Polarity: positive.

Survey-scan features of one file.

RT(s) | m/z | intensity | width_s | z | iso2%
1056 | 716.686 | 4.6e1 | 3 | - | -
1056 | 672.644 | 4.5e1 | 5 | - | -
1056 | 685.637 | 3.4e1 | 7 | - | -
1056 | 489.347 | 2.9e1 | 14 | - | -
1056 | 450.405 | 1.2e1 | 7 | - | -
1057 | 728.674 | 4.8e1 | 6 | - | -
1057 | 736.713 | 4.5e1 | 7 | - | -
1057 | 129.992 | 3.1e1 | 15 | - | -
1057 | 585.518 | 3.1e1 | 4 | - | -
1057 | 765.534 | 2.5e1 | 7 | - | -
1057 | 555.572 | 2.4e1 | 5 | - | -
1057 | 542.569 | 2.3e1 | 5 | - | -
1057 | 574.530 | 5.0e1 | 7 | - | -
1057 | 158.970 | 4.8e1 | 8 | - | -
1057 | 401.293 | 4.3e1 | 11 | - | -
1057 | 613.546 | 4.1e1 | 3 | - | -
1057 | 671.620 | 3.6e1 | 5 | - | -
1057 | 526.527 | 3.6e1 | 5 | - | -
1057 | 655.595 | 3.6e1 | 5 | - | -
1057 | 699.651 | 3.5e1 | 9 | - | -
1057 | 413.271 | 3.3e1 | 4 | - | -
1057 | 719.552 | 2.7e1 | 6 | - | -
1057 | 242.933 | 1.9e1 | 5 | - | -
1058 | 643.589 | 4.7e1 | 5 | - | -
1058 | 657.616 | 4.1e1 | 13 | - | -
1058 | 326.887 | 2.3e1 | 4 | - | -
1058 | 430.918 | 4.7e1 | 5 | - | -
1058 | 722.724 | 3.9e1 | 4 | - | -
1058 | 571.495 | 3.4e1 | 9 | - | -
1058 | 586.527 | 3.3e1 | 4 | - | -
1058 | 808.745 | 1.5e1 | 3 | - | -
1059 | 697.652 | 3.4e1 | 7 | - | -
1059 | 547.497 | 3.1e1 | 4 | - | -
1059 | 713.661 | 2.5e1 | 3 | - | -
1059 | 611.523 | 2.1e1 | 5 | - | -
1059 | 466.437 | 1.3e1 | 4 | - | -
1059 | 599.530 | 4.5e1 | 14 | - | -
1059 | 643.603 | 4.3e1 | 4 | - | -
1059 | 357.267 | 4.1e1 | 10 | - | -
1059 | 537.522 | 3.9e1 | 10 | - | -
1059 | 721.682 | 3.4e1 | 6 | - | -
1059 | 506.460 | 2.1e1 | 3 | - | -
1059 | 514.535 | 1.7e1 | 11 | - | -
1059 | 475.399 | 1.3e1 | 5 | - | -
1060 | 700.674 | 3.8e1 | 4 | - | -
1060 | 145.991 | 2.8e1 | 6 | - | -
1060 | 362.934 | 2.8e1 | 8 | - | -
1060 | 565.546 | 5.1e1 | 3 | - | -
1060 | 575.533 | 4.6e1 | 7 | - | -
1060 | 629.581 | 4.5e1 | 2 | - | -
1060 | 730.709 | 4.3e1 | 3 | - | -
1060 | 586.535 | 2.9e1 | 2 | - | -
1060 | 341.271 | 1.8e1 | 4 | - | -
1060 | 802.814 | 1.1e1 | 3 | - | -
1061 | 651.639 | 5.2e1 | 4 | - | -
1061 | 732.723 | 3.7e1 | 6 | - | -
1061 | 505.451 | 1.7e1 | 6 | - | -
1061 | 469.930 | 1.6e1 | 3 | - | -
1061 | 710.677 | 4.7e1 | 6 | - | -
1061 | 520.483 | 3.4e1 | 8 | - | -
1061 | 493.453 | 2.3e1 | 4 | - | -
1062 | 673.628 | 4.8e1 | 7 | - | -
1062 | 600.551 | 4.7e1 | 6 | - | -
1062 | 561.514 | 4.6e1 | 4 | - | -
1062 | 496.489 | 3.3e1 | 3 | - | -
1062 | 735.709 | 2.6e1 | 5 | - | -
1062 | 577.413 | 1.7e1 | 4 | - | -
1062 | 665.665 | 4.8e1 | 7 | - | -
1062 | 685.638 | 4.0e1 | 6 | - | -
1062 | 559.504 | 3.4e1 | 10 | - | -
1062 | 556.569 | 3.1e1 | 4 | - | -
1062 | 273.175 | 2.6e1 | 4 | - | -
1062 | 366.329 | 2.0e1 | 4 | - | -
1063 | 657.605 | 5.2e1 | 7 | - | -
1063 | 661.644 | 5.1e1 | 9 | - | -
1063 | 614.546 | 4.7e1 | 4 | - | -
1063 | 549.522 | 4.4e1 | 9 | - | -
1063 | 671.629 | 4.2e1 | 10 | - | -
1063 | 385.304 | 4.1e1 | 6 | - | -
1063 | 583.609 | 3.3e1 | 12 | - | -
1063 | 217.108 | 2.4e1 | 6 | - | -
1063 | 543.474 | 1.8e1 | 3 | - | -
1063 | 628.587 | 4.7e1 | 7 | - | -
1063 | 677.662 | 4.6e1 | 15 | - | -
1063 | 573.509 | 4.3e1 | 9 | - | -
1063 | 522.498 | 4.1e1 | 4 | - | -
1063 | 716.709 | 3.3e1 | 4 | - | -
1063 | 705.544 | 3.1e1 | 5 | - | -
1063 | 136.027 | 1.7e1 | 6 | - | -
1063 | 124.093 | 1.4e1 | 6 | - | -
1064 | 524.520 | 4.5e1 | 4 | - | -
1064 | 510.501 | 4.3e1 | 4 | - | -
1064 | 683.629 | 3.9e1 | 6 | - | -
1064 | 570.469 | 2.8e1 | 5 | - | -
1064 | 558.501 | 2.7e1 | 6 | - | -
1064 | 685.447 | 2.4e1 | 5 | - | -
1064 | 754.699 | 2.4e1 | 4 | - | -
1064 | 492.456 | 2.2e1 | 9 | - | -
1064 | 487.386 | 2.0e1 | 4 | - | -
1064 | 702.561 | 1.9e1 | 4 | - | -
